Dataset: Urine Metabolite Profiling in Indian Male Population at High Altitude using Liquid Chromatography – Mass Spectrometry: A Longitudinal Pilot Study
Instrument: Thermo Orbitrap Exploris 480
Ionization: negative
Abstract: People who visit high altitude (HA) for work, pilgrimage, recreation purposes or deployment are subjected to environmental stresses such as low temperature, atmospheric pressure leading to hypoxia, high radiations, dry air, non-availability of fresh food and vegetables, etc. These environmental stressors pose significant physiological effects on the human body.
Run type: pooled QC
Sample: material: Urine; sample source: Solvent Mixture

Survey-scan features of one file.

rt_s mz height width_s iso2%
891 162.8386 5.0e6 6 -
891 112.9854 3.0e6 8 -
891 187.0969 2.3e6 20 -
891 151.0607 2.1e6 21 -
894 201.8012 5.4e6 4 -
894 128.0350 4.0e6 5 -
895 179.0536 2.7e6 11 -
895 134.0607 2.1e6 5 -
896 159.0657 1.7e6 27 -
897 127.0146 2.3e6 6 -
902 187.0969 2.2e6 10 -
903 128.0350 4.5e6 10 -
904 201.8012 5.6e6 19 -
907 127.0146 2.4e6 11 -
909 112.9854 3.6e6 22 -
910 128.0350 4.6e6 9 -
911 187.0969 2.1e6 6 -
913 127.0146 2.2e6 5 -
915 112.9854 2.9e6 5 -
916 193.8149 2.3e6 15 -
918 201.8012 5.8e6 13 -
922 119.0347 4.1e6 33 -
922 127.0146 2.5e6 10 -
922 112.0514 1.6e6 13 -
923 179.0536 3.2e6 11 -
926 193.8149 2.5e6 17 -
927 127.0146 2.3e6 9 -
927 187.0969 2.1e6 25 -
928 151.0607 2.6e6 39 -
928 193.8152 2.2e6 6 -
929 134.0608 2.4e6 44 -
929 159.0657 1.6e6 36 -
930 162.8386 4.9e6 5 -
932 128.0350 5.4e6 23 -
934 126.0306 5.1e6 18 -
936 179.0536 3.3e6 9 -
937 128.0350 5.2e6 5 -
939 119.0347 4.0e6 18 -
940 162.8387 3.8e6 6 -
943 201.8012 5.3e6 14 -
944 119.0347 3.8e6 10 -
944 151.0607 2.5e6 15 -
948 162.8387 4.0e6 7 -
950 126.0306 4.9e6 8 -
952 193.8149 2.4e6 7 -
953 160.8414 4.8e6 10 -
